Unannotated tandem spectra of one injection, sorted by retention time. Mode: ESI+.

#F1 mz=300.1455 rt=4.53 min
* 99.8961 (int. 6)
* 103.9621 (int. 8)
* 108.9324 (int. 6)
* 165.0865 (int. 7)
* 220.9632 (int. 7)
* 223.1128 (int. 15)
* 239.2235 (int. 14)
* 239.2485 (int. 97)
* 276.0725 (int. 6)
* 277.0490 (int. 6)
* 293.3211 (int. 6)
* 300.1454 (int. 1000)

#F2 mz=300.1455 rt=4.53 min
* 89.9918 (int. 19)
* 106.0464 (int. 35)
* 126.1191 (int. 26)
* 167.1613 (int. 24)
* 184.2335 (int. 26)
* 189.1489 (int. 145)
* 195.2351 (int. 36)
* 211.1917 (int. 71)
* 258.2415 (int. 20)
* 259.1158 (int. 67)
* 272.2993 (int. 81)
* 281.7259 (int. 186)
* 282.3442 (int. 1000)
* 283.2396 (int. 412)

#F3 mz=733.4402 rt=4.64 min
* 184.0331 (int. 406)
* 185.1153 (int. 134)
* 349.3696 (int. 119)
* 386.1708 (int. 195)
* 399.2332 (int. 115)
* 477.2186 (int. 170)
* 550.3810 (int. 115)
* 551.0139 (int. 176)
* 557.5496 (int. 155)
* 591.1930 (int. 229)
* 645.4454 (int. 125)
* 647.9164 (int. 215)
* 651.2546 (int. 1000)
* 673.4692 (int. 128)
* 674.5312 (int. 322)
* 714.4633 (int. 257)
* 715.5218 (int. 381)
* 716.7206 (int. 451)

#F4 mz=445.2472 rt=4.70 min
* 255.2674 (int. 54)
* 262.9887 (int. 172)
* 295.1389 (int. 77)
* 300.2859 (int. 134)
* 325.1441 (int. 270)
* 335.2492 (int. 61)
* 339.2909 (int. 62)
* 357.0995 (int. 167)
* 363.0836 (int. 250)
* 364.2559 (int. 57)
* 385.1676 (int. 188)
* 387.4134 (int. 239)
* 401.3437 (int. 88)
* 404.2642 (int. 151)
* 417.3627 (int. 63)
* 427.3924 (int. 593)
* 429.2961 (int. 1000)
* 436.9177 (int. 175)

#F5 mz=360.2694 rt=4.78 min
* 118.0864 (int. 103)
* 132.0443 (int. 208)
* 194.1913 (int. 253)
* 200.1119 (int. 1000)
* 214.1143 (int. 485)
* 226.0869 (int. 99)
* 256.1967 (int. 95)
* 278.2339 (int. 796)
* 279.2751 (int. 70)
* 297.2789 (int. 81)
* 300.2607 (int. 198)
* 302.9115 (int. 160)
* 318.3499 (int. 84)
* 319.1436 (int. 306)
* 324.7467 (int. 223)
* 342.2496 (int. 219)
* 343.2498 (int. 210)
* 350.8748 (int. 147)

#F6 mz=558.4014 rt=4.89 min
* 323.6886 (int. 119)
* 349.1314 (int. 80)
* 374.2245 (int. 101)
* 385.3792 (int. 150)
* 414.9920 (int. 82)
* 425.2034 (int. 80)
* 453.2779 (int. 93)
* 457.3840 (int. 523)
* 477.2157 (int. 127)
* 495.2847 (int. 79)
* 496.0041 (int. 84)
* 497.9778 (int. 112)
* 499.3298 (int. 87)
* 500.4715 (int. 122)
* 523.3358 (int. 191)
* 526.8945 (int. 293)
* 540.4199 (int. 389)
* 541.4329 (int. 1000)

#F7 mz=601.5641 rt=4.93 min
* 189.2040 (int. 14)
* 301.3074 (int. 1000)
* 343.2393 (int. 10)
* 416.4527 (int. 13)
* 429.3738 (int. 11)
* 484.8372 (int. 45)
* 496.3083 (int. 17)
* 498.4262 (int. 17)
* 516.1561 (int. 11)
* 519.1710 (int. 21)
* 541.1382 (int. 24)
* 543.1309 (int. 18)
* 557.1374 (int. 12)
* 573.0862 (int. 17)
* 576.3543 (int. 32)
* 583.3022 (int. 19)
* 584.5004 (int. 319)
* 590.4476 (int. 24)

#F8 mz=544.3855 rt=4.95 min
* 245.1729 (int. 76)
* 261.9092 (int. 80)
* 301.9264 (int. 94)
* 355.0288 (int. 167)
* 399.1428 (int. 56)
* 457.3010 (int. 1000)
* 482.2460 (int. 121)
* 484.7314 (int. 259)
* 488.1754 (int. 91)
* 499.3421 (int. 64)
* 500.3851 (int. 140)
* 503.0987 (int. 143)
* 513.8760 (int. 57)
* 525.4933 (int. 90)
* 526.7511 (int. 526)
* 527.5976 (int. 438)
* 533.2670 (int. 53)
* 535.0500 (int. 54)

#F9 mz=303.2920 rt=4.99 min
* 105.0338 (int. 55)
* 105.0705 (int. 16)
* 220.9716 (int. 16)
* 225.0920 (int. 25)
* 240.2327 (int. 159)
* 241.2365 (int. 313)
* 242.2395 (int. 1000)
* 303.2916 (int. 445)

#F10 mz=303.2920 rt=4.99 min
* 240.2347 (int. 183)
* 241.2175 (int. 1000)
* 242.2268 (int. 417)

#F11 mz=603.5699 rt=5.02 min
* 221.1422 (int. 149)
* 241.0755 (int. 179)
* 265.3116 (int. 227)
* 299.6741 (int. 126)
* 301.2915 (int. 574)
* 302.3062 (int. 1000)
* 303.3461 (int. 584)
* 321.6968 (int. 104)
* 339.0375 (int. 128)
* 407.1350 (int. 117)
* 439.9510 (int. 104)
* 453.7165 (int. 158)
* 518.0559 (int. 114)
* 524.9785 (int. 300)
* 542.6465 (int. 141)
* 585.7990 (int. 178)
* 586.5215 (int. 126)
* 595.0154 (int. 107)

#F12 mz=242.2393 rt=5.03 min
* 68.0401 (int. 62)
* 71.0644 (int. 186)
* 72.0774 (int. 79)
* 80.9814 (int. 48)
* 84.0675 (int. 125)
* 85.0775 (int. 40)
* 86.9761 (int. 116)
* 110.1047 (int. 64)
* 127.1035 (int. 34)
* 184.2290 (int. 1000)
* 195.9389 (int. 42)
* 213.2093 (int. 65)
* 214.1640 (int. 23)
* 224.2613 (int. 131)

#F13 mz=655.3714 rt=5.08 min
* 113.0885 (int. 100)
* 142.9383 (int. 195)
* 184.1767 (int. 67)
* 184.2348 (int. 64)
* 209.0538 (int. 66)
* 254.1919 (int. 67)
* 297.7669 (int. 71)
* 325.1411 (int. 198)
* 335.1887 (int. 71)
* 339.1578 (int. 1000)
* 353.1725 (int. 136)
* 485.1305 (int. 77)
* 557.4138 (int. 66)
* 578.9443 (int. 65)
* 583.7417 (int. 67)
* 610.0848 (int. 71)
* 620.1283 (int. 74)
* 652.6612 (int. 82)

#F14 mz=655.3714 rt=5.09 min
* 325.2832 (int. 169)
* 339.1371 (int. 1000)
* 340.0167 (int. 115)
* 353.1458 (int. 168)
* 399.2474 (int. 112)
* 433.4310 (int. 121)
* 443.9564 (int. 99)
* 445.1370 (int. 323)
* 459.2153 (int. 438)
* 503.5637 (int. 110)
* 517.5482 (int. 100)
* 570.3630 (int. 106)
* 597.2969 (int. 200)
* 599.3783 (int. 132)
* 621.8397 (int. 171)
* 637.5513 (int. 164)
* 638.6712 (int. 107)
* 644.1915 (int. 125)

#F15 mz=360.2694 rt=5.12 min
* 87.0688 (int. 43)
* 132.1513 (int. 143)
* 134.1702 (int. 41)
* 158.9769 (int. 62)
* 176.9403 (int. 58)
* 178.1766 (int. 64)
* 200.2016 (int. 223)
* 282.1371 (int. 25)
* 283.1584 (int. 28)
* 286.0977 (int. 48)
* 299.1870 (int. 132)
* 306.7869 (int. 30)
* 319.1278 (int. 1000)
* 325.3279 (int. 41)
* 327.1252 (int. 69)
* 328.8621 (int. 23)
* 342.3755 (int. 339)
* 343.2910 (int. 68)

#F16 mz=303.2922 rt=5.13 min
* 105.0344 (int. 39)
* 119.0071 (int. 20)
* 158.8790 (int. 21)
* 172.9798 (int. 21)
* 179.2294 (int. 23)
* 200.8068 (int. 21)
* 225.0923 (int. 24)
* 240.2327 (int. 151)
* 241.2364 (int. 305)
* 242.2393 (int. 1000)
* 301.2697 (int. 25)
* 303.2877 (int. 200)

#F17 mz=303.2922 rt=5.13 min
* 240.2609 (int. 236)
* 241.2635 (int. 1000)
* 242.2698 (int. 826)

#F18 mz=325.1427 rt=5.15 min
* 123.0830 (int. 68)
* 129.0921 (int. 17)
* 142.9117 (int. 1000)
* 159.1291 (int. 24)
* 218.2024 (int. 21)
* 237.2171 (int. 64)
* 251.3123 (int. 82)
* 263.2703 (int. 569)
* 265.2501 (int. 58)
* 275.2326 (int. 31)
* 282.3376 (int. 12)
* 307.1925 (int. 341)
* 308.2924 (int. 33)

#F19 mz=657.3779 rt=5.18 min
* 157.1864 (int. 317)
* 326.2711 (int. 331)
* 339.0823 (int. 844)
* 340.0869 (int. 721)
* 341.2635 (int. 592)
* 355.1093 (int. 602)
* 445.1473 (int. 626)
* 446.2964 (int. 1000)
* 447.1968 (int. 378)
* 457.1909 (int. 336)
* 460.2385 (int. 342)
* 461.2193 (int. 288)
* 575.2484 (int. 321)
* 590.8512 (int. 393)
* 597.3577 (int. 825)
* 598.3753 (int. 700)
* 599.3062 (int. 504)
* 639.4424 (int. 517)

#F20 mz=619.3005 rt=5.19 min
* 317.2257 (int. 42)
* 339.2980 (int. 60)
* 349.8373 (int. 51)
* 371.1751 (int. 46)
* 376.6693 (int. 61)
* 537.2119 (int. 54)
* 552.4316 (int. 44)
* 561.4360 (int. 58)
* 575.4441 (int. 72)
* 576.3071 (int. 40)
* 584.2390 (int. 50)
* 591.0892 (int. 39)
* 593.1727 (int. 55)
* 594.1992 (int. 42)
* 600.4600 (int. 64)
* 601.3635 (int. 155)
* 602.3623 (int. 103)
* 619.3052 (int. 1000)

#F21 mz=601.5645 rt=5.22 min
* 133.0897 (int. 59)
* 221.1602 (int. 64)
* 257.1918 (int. 69)
* 265.0131 (int. 55)
* 301.2403 (int. 684)
* 369.1027 (int. 68)
* 393.2256 (int. 59)
* 402.1562 (int. 75)
* 443.1200 (int. 75)
* 474.2426 (int. 57)
* 517.1948 (int. 126)
* 526.4634 (int. 90)
* 543.4967 (int. 280)
* 556.3998 (int. 83)
* 583.1440 (int. 69)
* 584.3647 (int. 1000)
* 585.0474 (int. 77)
* 592.5723 (int. 137)

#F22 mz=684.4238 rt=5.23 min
* 354.2511 (int. 102)
* 355.3577 (int. 199)
* 358.7927 (int. 145)
* 429.1276 (int. 1000)
* 445.2078 (int. 128)
* 488.1891 (int. 208)
* 533.4364 (int. 139)
* 580.3536 (int. 160)
* 597.3073 (int. 606)
* 599.3719 (int. 98)
* 602.1780 (int. 155)
* 603.1396 (int. 92)
* 624.1667 (int. 302)
* 626.7025 (int. 105)
* 641.1016 (int. 87)
* 659.0529 (int. 96)
* 665.6060 (int. 107)
* 667.5130 (int. 249)

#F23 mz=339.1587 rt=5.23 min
* 91.0543 (int. 23)
* 102.8858 (int. 12)
* 131.0112 (int. 11)
* 142.9390 (int. 1000)
* 154.8608 (int. 13)
* 265.2535 (int. 15)
* 289.1779 (int. 15)
* 302.2848 (int. 40)
* 303.2885 (int. 29)
* 339.1586 (int. 818)

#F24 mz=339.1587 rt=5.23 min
* 81.0592 (int. 30)
* 95.0174 (int. 63)
* 101.0043 (int. 31)
* 133.1317 (int. 50)
* 142.9784 (int. 1000)
* 168.0027 (int. 31)
* 223.2766 (int. 38)
* 253.3034 (int. 26)
* 255.1836 (int. 77)
* 265.2708 (int. 216)
* 278.2007 (int. 35)
* 279.1584 (int. 70)
* 294.3011 (int. 33)
* 302.3645 (int. 809)
* 303.3005 (int. 332)
* 304.0048 (int. 52)
* 307.3468 (int. 65)
* 321.3001 (int. 522)

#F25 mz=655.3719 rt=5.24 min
* 118.0830 (int. 23)
* 133.0864 (int. 49)
* 142.9389 (int. 169)
* 164.9211 (int. 45)
* 199.8699 (int. 28)
* 237.8271 (int. 26)
* 276.7968 (int. 28)
* 339.1582 (int. 1000)
* 435.2890 (int. 29)
* 441.8847 (int. 23)
* 517.3708 (int. 130)
* 532.8911 (int. 26)
* 586.5067 (int. 32)
* 607.4069 (int. 26)

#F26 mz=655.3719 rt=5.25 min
* 165.0172 (int. 109)
* 337.8425 (int. 92)
* 339.2660 (int. 1000)
* 359.0055 (int. 75)
* 371.0730 (int. 140)
* 399.0165 (int. 202)
* 424.3601 (int. 68)
* 459.2383 (int. 886)
* 460.1853 (int. 56)
* 473.3530 (int. 67)
* 488.8004 (int. 103)
* 497.0034 (int. 81)
* 517.5081 (int. 322)
* 567.0800 (int. 104)
* 573.1824 (int. 171)
* 597.4645 (int. 184)
* 621.5917 (int. 78)
* 638.5706 (int. 68)

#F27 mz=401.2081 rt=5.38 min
* 173.2125 (int. 422)
* 211.1692 (int. 419)
* 249.2706 (int. 634)
* 299.1422 (int. 394)
* 300.1363 (int. 598)
* 307.3422 (int. 425)
* 313.3665 (int. 807)
* 325.3898 (int. 538)
* 341.1017 (int. 633)
* 343.0070 (int. 476)
* 345.1487 (int. 551)
* 355.3769 (int. 683)
* 357.2781 (int. 420)
* 361.3195 (int. 365)
* 364.7820 (int. 1000)
* 383.3166 (int. 883)
* 384.3410 (int. 584)
* 392.8214 (int. 527)

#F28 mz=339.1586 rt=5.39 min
* 91.0546 (int. 18)
* 107.0202 (int. 13)
* 125.9515 (int. 12)
* 129.8823 (int. 11)
* 142.9390 (int. 1000)
* 159.0041 (int. 12)
* 170.1542 (int. 28)
* 219.8507 (int. 12)
* 230.8238 (int. 11)
* 302.2863 (int. 70)
* 303.2879 (int. 48)
* 339.1590 (int. 900)

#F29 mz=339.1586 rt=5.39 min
* 121.0033 (int. 59)
* 142.9261 (int. 650)
* 149.0603 (int. 42)
* 151.1719 (int. 35)
* 156.2017 (int. 47)
* 163.1798 (int. 39)
* 171.1620 (int. 43)
* 179.2160 (int. 49)
* 251.3109 (int. 71)
* 277.3222 (int. 41)
* 279.2465 (int. 63)
* 293.3440 (int. 64)
* 294.2911 (int. 72)
* 298.1178 (int. 58)
* 302.3202 (int. 1000)
* 303.3675 (int. 596)
* 321.2199 (int. 574)
* 322.1825 (int. 144)

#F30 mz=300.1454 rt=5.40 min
* 99.9993 (int. 55)
* 111.1038 (int. 93)
* 117.0360 (int. 64)
* 125.1444 (int. 74)
* 129.0461 (int. 46)
* 133.1201 (int. 13)
* 136.1657 (int. 47)
* 151.1800 (int. 73)
* 156.0565 (int. 361)
* 212.1048 (int. 38)
* 257.3025 (int. 312)
* 263.1736 (int. 81)
* 265.2629 (int. 63)
* 268.1481 (int. 250)
* 273.2187 (int. 76)
* 282.3222 (int. 1000)
* 283.3280 (int. 770)

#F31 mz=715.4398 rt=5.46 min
* 221.1425 (int. 175)
* 369.1778 (int. 562)
* 399.2795 (int. 236)
* 421.2365 (int. 163)
* 459.0752 (int. 1000)
* 459.7500 (int. 168)
* 505.3008 (int. 295)
* 519.0715 (int. 631)
* 577.5762 (int. 198)
* 581.7431 (int. 193)
* 588.6695 (int. 168)
* 630.1669 (int. 184)
* 633.0823 (int. 539)
* 655.3068 (int. 573)
* 657.2057 (int. 219)
* 671.1566 (int. 186)
* 697.9777 (int. 243)
* 703.9265 (int. 256)

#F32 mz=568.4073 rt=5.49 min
* 115.1022 (int. 33)
* 157.1227 (int. 474)
* 175.1864 (int. 31)
* 203.2215 (int. 27)
* 215.2038 (int. 146)
* 273.0761 (int. 43)
* 273.7499 (int. 20)
* 319.2121 (int. 22)
* 341.3798 (int. 22)
* 367.3742 (int. 25)
* 377.2610 (int. 37)
* 421.3368 (int. 19)
* 429.3969 (int. 126)
* 430.3559 (int. 1000)
* 483.2672 (int. 38)
* 501.7126 (int. 20)
* 523.3690 (int. 103)
* 551.4218 (int. 66)

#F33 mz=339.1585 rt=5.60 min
* 109.1157 (int. 71)
* 135.1743 (int. 123)
* 142.9190 (int. 1000)
* 191.1859 (int. 96)
* 212.1575 (int. 95)
* 213.2721 (int. 78)
* 241.9926 (int. 45)
* 246.2527 (int. 112)
* 247.2922 (int. 52)
* 265.3160 (int. 102)
* 277.3084 (int. 59)
* 278.1718 (int. 46)
* 279.2921 (int. 54)
* 297.1833 (int. 90)
* 302.3297 (int. 962)
* 303.3296 (int. 379)
* 321.3571 (int. 438)
* 322.3311 (int. 141)

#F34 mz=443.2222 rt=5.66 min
* 272.0513 (int. 1000)
* 295.1407 (int. 10)
* 317.2530 (int. 19)
* 369.3152 (int. 10)
* 382.2046 (int. 368)
* 383.1628 (int. 15)
* 422.9806 (int. 16)
* 424.3600 (int. 60)
* 426.2303 (int. 658)
* 427.3074 (int. 11)

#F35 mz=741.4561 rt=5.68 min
* 330.7980 (int. 240)
* 411.2647 (int. 159)
* 435.3823 (int. 177)
* 506.9680 (int. 177)
* 618.3551 (int. 174)
* 621.1897 (int. 161)
* 656.3979 (int. 1000)
* 659.1788 (int. 350)
* 660.1121 (int. 167)
* 661.4733 (int. 162)
* 673.3931 (int. 191)
* 681.1994 (int. 243)
* 683.4293 (int. 583)
* 697.1179 (int. 466)
* 709.7126 (int. 329)
* 723.3301 (int. 252)
* 724.5352 (int. 215)
* 728.5092 (int. 192)

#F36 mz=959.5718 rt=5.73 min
* 359.0985 (int. 244)
* 530.4674 (int. 215)
* 535.1621 (int. 257)
* 628.5280 (int. 249)
* 653.4922 (int. 216)
* 656.9046 (int. 222)
* 737.2928 (int. 504)
* 763.0660 (int. 646)
* 811.4020 (int. 295)
* 817.3756 (int. 176)
* 877.3340 (int. 998)
* 879.5225 (int. 174)
* 899.4474 (int. 362)
* 900.7545 (int. 221)
* 901.5295 (int. 1000)
* 924.8229 (int. 283)
* 941.5969 (int. 951)
* 942.6279 (int. 546)

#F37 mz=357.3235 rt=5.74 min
* 135.0378 (int. 23)
* 151.1880 (int. 16)
* 185.1038 (int. 48)
* 209.1148 (int. 16)
* 213.2651 (int. 32)
* 228.1453 (int. 31)
* 238.8089 (int. 21)
* 247.2490 (int. 31)
* 253.2539 (int. 21)
* 269.2272 (int. 32)
* 283.2161 (int. 139)
* 298.2042 (int. 16)
* 299.3298 (int. 1000)
* 312.3323 (int. 16)
* 315.8643 (int. 17)
* 325.0111 (int. 20)
* 339.3517 (int. 330)
* 340.2472 (int. 41)

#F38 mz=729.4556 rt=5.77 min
* 369.1672 (int. 117)
* 383.2852 (int. 168)
* 399.2497 (int. 47)
* 413.2167 (int. 1000)
* 459.1335 (int. 225)
* 463.2193 (int. 45)
* 497.0975 (int. 52)
* 519.0215 (int. 180)
* 529.4716 (int. 83)
* 533.3286 (int. 66)
* 647.5173 (int. 50)
* 649.3387 (int. 90)
* 669.3821 (int. 194)
* 671.4069 (int. 121)
* 672.9390 (int. 70)
* 708.5140 (int. 48)
* 710.6738 (int. 57)
* 711.6497 (int. 52)

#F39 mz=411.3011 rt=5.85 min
* 116.0322 (int. 100)
* 117.0537 (int. 581)
* 277.2330 (int. 11)
* 335.2210 (int. 39)
* 336.2552 (int. 21)
* 392.2934 (int. 608)
* 393.3058 (int. 1000)

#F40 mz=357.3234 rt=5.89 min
* 138.9645 (int. 52)
* 169.1069 (int. 40)
* 176.1180 (int. 24)
* 201.1906 (int. 11)
* 228.1892 (int. 106)
* 238.9905 (int. 26)
* 245.2863 (int. 86)
* 251.2227 (int. 25)
* 269.2988 (int. 23)
* 275.3322 (int. 22)
* 283.2374 (int. 121)
* 285.2420 (int. 36)
* 294.9376 (int. 45)
* 296.3303 (int. 21)
* 297.1542 (int. 29)
* 299.3639 (int. 1000)
* 339.4082 (int. 448)

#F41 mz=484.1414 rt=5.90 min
* 136.0601 (int. 32)
* 167.9633 (int. 313)
* 223.1060 (int. 31)
* 224.0910 (int. 66)
* 255.0728 (int. 44)
* 272.0288 (int. 176)
* 287.1524 (int. 70)
* 301.1764 (int. 160)
* 302.1594 (int. 1000)
* 333.0873 (int. 150)
* 349.0732 (int. 38)
* 362.0952 (int. 18)
* 380.0499 (int. 65)
* 436.1782 (int. 416)
* 436.8674 (int. 15)
* 466.1974 (int. 62)
* 467.4026 (int. 15)

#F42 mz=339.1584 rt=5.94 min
* 84.1070 (int. 116)
* 131.1044 (int. 61)
* 136.9839 (int. 98)
* 142.9785 (int. 705)
* 181.1077 (int. 89)
* 191.1656 (int. 92)
* 197.2092 (int. 124)
* 233.2047 (int. 45)
* 256.2278 (int. 41)
* 265.2442 (int. 242)
* 278.7073 (int. 50)
* 281.3071 (int. 243)
* 293.2476 (int. 66)
* 297.2360 (int. 204)
* 307.6835 (int. 39)
* 321.3760 (int. 1000)
* 322.3870 (int. 91)
* 330.2534 (int. 56)

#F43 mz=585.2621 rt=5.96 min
* 232.7402 (int. 129)
* 245.1079 (int. 123)
* 347.3124 (int. 126)
* 349.3874 (int. 198)
* 368.0036 (int. 135)
* 421.2798 (int. 121)
* 457.1169 (int. 309)
* 466.8105 (int. 121)
* 484.1691 (int. 1000)
* 487.6533 (int. 184)
* 503.3492 (int. 205)
* 519.4594 (int. 135)
* 522.4407 (int. 122)
* 525.3159 (int. 195)
* 527.2683 (int. 173)
* 540.5364 (int. 123)
* 567.4013 (int. 584)
* 568.6088 (int. 291)

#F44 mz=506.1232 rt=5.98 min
* 294.9441 (int. 166)
* 295.8910 (int. 349)
* 309.2047 (int. 183)
* 338.2547 (int. 270)
* 419.3994 (int. 176)
* 421.0632 (int. 201)
* 423.2207 (int. 162)
* 437.8425 (int. 210)
* 444.1021 (int. 253)
* 446.5237 (int. 129)
* 447.3035 (int. 150)
* 448.2436 (int. 257)
* 461.4165 (int. 248)
* 483.7757 (int. 183)
* 487.4324 (int. 237)
* 488.5309 (int. 1000)
* 489.4049 (int. 248)
* 497.2601 (int. 300)

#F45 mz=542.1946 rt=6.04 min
* 204.1202 (int. 140)
* 285.2042 (int. 155)
* 295.2791 (int. 224)
* 373.8654 (int. 451)
* 379.8582 (int. 289)
* 381.3285 (int. 132)
* 384.2614 (int. 131)
* 428.8071 (int. 203)
* 455.3884 (int. 289)
* 484.2819 (int. 833)
* 491.7271 (int. 717)
* 500.4109 (int. 229)
* 503.0376 (int. 214)
* 507.2882 (int. 131)
* 523.5469 (int. 586)
* 524.5013 (int. 1000)
* 525.3938 (int. 904)
* 533.2730 (int. 740)

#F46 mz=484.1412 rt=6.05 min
* 135.9569 (int. 12)
* 167.9489 (int. 113)
* 223.1669 (int. 12)
* 224.0610 (int. 21)
* 255.0720 (int. 14)
* 271.9959 (int. 62)
* 273.2024 (int. 14)
* 287.1031 (int. 26)
* 301.1639 (int. 58)
* 302.1357 (int. 363)
* 327.2019 (int. 31)
* 333.0655 (int. 41)
* 349.1277 (int. 12)
* 379.9770 (int. 22)
* 436.1875 (int. 149)
* 467.3445 (int. 1000)

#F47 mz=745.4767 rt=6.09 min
* 413.3175 (int. 672)
* 414.4244 (int. 418)
* 415.3133 (int. 1000)
* 474.3015 (int. 486)
* 475.2794 (int. 804)
* 493.1274 (int. 253)
* 535.2090 (int. 641)
* 591.8043 (int. 314)
* 594.3849 (int. 250)
* 639.3663 (int. 333)
* 646.7550 (int. 311)
* 663.2579 (int. 323)
* 670.1443 (int. 250)
* 681.5751 (int. 235)
* 684.9057 (int. 274)
* 685.6002 (int. 837)
* 686.7163 (int. 455)
* 727.9195 (int. 482)

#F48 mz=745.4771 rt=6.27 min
* 383.3333 (int. 778)
* 415.3470 (int. 522)
* 416.8000 (int. 368)
* 437.3516 (int. 322)
* 462.4080 (int. 277)
* 475.2239 (int. 1000)
* 534.6526 (int. 505)
* 535.3297 (int. 308)
* 604.6719 (int. 367)
* 649.1206 (int. 244)
* 678.0258 (int. 336)
* 681.3920 (int. 310)
* 685.4284 (int. 587)
* 687.5526 (int. 781)
* 714.0826 (int. 271)
* 715.7651 (int. 287)
* 727.4801 (int. 579)
* 728.4612 (int. 329)

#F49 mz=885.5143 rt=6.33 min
* 457.4197 (int. 84)
* 498.4850 (int. 55)
* 554.4460 (int. 97)
* 576.7781 (int. 70)
* 614.9928 (int. 93)
* 655.1464 (int. 113)
* 708.5055 (int. 99)
* 781.7129 (int. 97)
* 782.6201 (int. 92)
* 783.5553 (int. 63)
* 808.7181 (int. 92)
* 824.6334 (int. 86)
* 825.5696 (int. 160)
* 826.4792 (int. 985)
* 827.4966 (int. 1000)
* 838.6984 (int. 89)
* 847.2175 (int. 60)
* 867.5317 (int. 75)

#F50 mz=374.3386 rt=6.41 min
* 132.1460 (int. 18)
* 152.1674 (int. 18)
* 155.1698 (int. 37)
* 156.1066 (int. 33)
* 174.1864 (int. 1000)
* 185.1016 (int. 141)
* 192.2304 (int. 86)
* 239.2618 (int. 36)
* 241.2888 (int. 631)
* 255.2771 (int. 42)
* 289.2883 (int. 33)
* 298.2977 (int. 90)
* 329.8360 (int. 35)
* 331.2659 (int. 21)
* 342.1996 (int. 131)
* 356.3676 (int. 175)
* 357.3312 (int. 941)
* 358.2722 (int. 166)

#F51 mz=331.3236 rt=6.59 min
* 268.2647 (int. 120)
* 269.2679 (int. 333)
* 270.2710 (int. 1000)
* 331.3258 (int. 148)

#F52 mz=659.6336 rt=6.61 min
* 268.3209 (int. 221)
* 269.2740 (int. 182)
* 283.1768 (int. 218)
* 328.2643 (int. 168)
* 329.3916 (int. 1000)
* 331.3983 (int. 482)
* 351.3601 (int. 216)
* 451.9506 (int. 160)
* 491.7856 (int. 129)
* 512.3444 (int. 121)
* 525.5872 (int. 249)
* 543.8030 (int. 196)
* 566.5174 (int. 210)
* 587.3442 (int. 143)
* 601.4338 (int. 232)
* 614.0078 (int. 144)
* 641.5133 (int. 532)
* 642.4597 (int. 329)

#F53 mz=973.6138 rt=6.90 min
* 437.7225 (int. 135)
* 457.3740 (int. 158)
* 556.9037 (int. 114)
* 568.3398 (int. 97)
* 586.2692 (int. 94)
* 608.5449 (int. 97)
* 659.3314 (int. 237)
* 686.3458 (int. 102)
* 690.3542 (int. 98)
* 723.6371 (int. 113)
* 814.5170 (int. 136)
* 839.5124 (int. 138)
* 883.4429 (int. 127)
* 891.5472 (int. 245)
* 896.6537 (int. 192)
* 914.5981 (int. 1000)
* 915.6066 (int. 332)
* 941.6391 (int. 146)

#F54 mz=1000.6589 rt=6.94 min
* 444.2379 (int. 99)
* 627.2039 (int. 103)
* 667.4865 (int. 226)
* 672.5518 (int. 87)
* 685.5730 (int. 132)
* 813.3980 (int. 216)
* 848.3699 (int. 87)
* 875.3633 (int. 88)
* 895.5905 (int. 202)
* 912.6116 (int. 148)
* 913.6071 (int. 1000)
* 915.3962 (int. 128)
* 918.1663 (int. 149)
* 932.9566 (int. 86)
* 940.8666 (int. 347)
* 942.5582 (int. 146)
* 956.2866 (int. 236)
* 983.4650 (int. 240)

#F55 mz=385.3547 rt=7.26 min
* 112.9035 (int. 535)
* 229.1110 (int. 581)
* 268.1329 (int. 595)
* 274.1546 (int. 755)
* 299.3049 (int. 879)
* 327.3019 (int. 1000)

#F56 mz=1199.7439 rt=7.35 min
* 357.2707 (int. 112)
* 395.2633 (int. 92)
* 576.4409 (int. 57)
* 585.3321 (int. 163)
* 685.8141 (int. 27)
* 813.2380 (int. 101)
* 863.7402 (int. 110)
* 895.6296 (int. 196)
* 1123.7760 (int. 200)
* 1140.3882 (int. 65)
* 1141.7214 (int. 1000)
* 1158.7070 (int. 66)

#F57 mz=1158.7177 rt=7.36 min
* 439.2783 (int. 41)
* 457.2858 (int. 67)
* 557.3642 (int. 27)
* 585.4104 (int. 30)
* 667.3906 (int. 75)
* 685.4562 (int. 144)
* 785.4288 (int. 40)
* 813.3848 (int. 50)
* 895.5914 (int. 60)
* 913.5711 (int. 126)
* 1013.0294 (int. 18)
* 1013.7154 (int. 29)
* 1041.0044 (int. 25)
* 1041.6610 (int. 57)
* 1105.6476 (int. 41)
* 1123.6516 (int. 229)
* 1141.4845 (int. 1000)
* 1142.2412 (int. 860)

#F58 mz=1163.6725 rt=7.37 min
* 1145.7981 (int. 926)
* 1146.8323 (int. 1000)

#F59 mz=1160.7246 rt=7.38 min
* 457.2399 (int. 31)
* 668.5219 (int. 31)
* 685.4502 (int. 40)
* 686.5041 (int. 73)
* 687.5407 (int. 40)
* 896.6103 (int. 26)
* 897.5992 (int. 33)
* 914.6389 (int. 57)
* 915.7153 (int. 58)
* 1014.7181 (int. 28)
* 1042.5942 (int. 40)
* 1043.6252 (int. 31)
* 1106.8151 (int. 32)
* 1124.7388 (int. 141)
* 1125.7321 (int. 141)
* 1141.9326 (int. 275)
* 1142.7936 (int. 1000)
* 1143.7324 (int. 777)

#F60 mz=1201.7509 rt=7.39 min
* 439.3165 (int. 323)
* 444.2277 (int. 219)
* 539.3937 (int. 377)
* 649.6105 (int. 180)
* 685.6122 (int. 389)
* 785.5120 (int. 201)
* 813.6353 (int. 247)
* 878.5128 (int. 201)
* 895.8356 (int. 193)
* 913.5811 (int. 407)
* 1013.2515 (int. 227)
* 1014.0778 (int. 199)
* 1043.7424 (int. 184)
* 1123.4797 (int. 446)
* 1124.6388 (int. 517)
* 1141.7832 (int. 888)
* 1142.9208 (int. 1000)
* 1143.8768 (int. 201)

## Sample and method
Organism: Homo sapiens
Mass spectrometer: LTQ Orbitrap Velos
Material: cells
Strain: HEK293T
Treatment: GFP plasmid
Time: 48 h
Title: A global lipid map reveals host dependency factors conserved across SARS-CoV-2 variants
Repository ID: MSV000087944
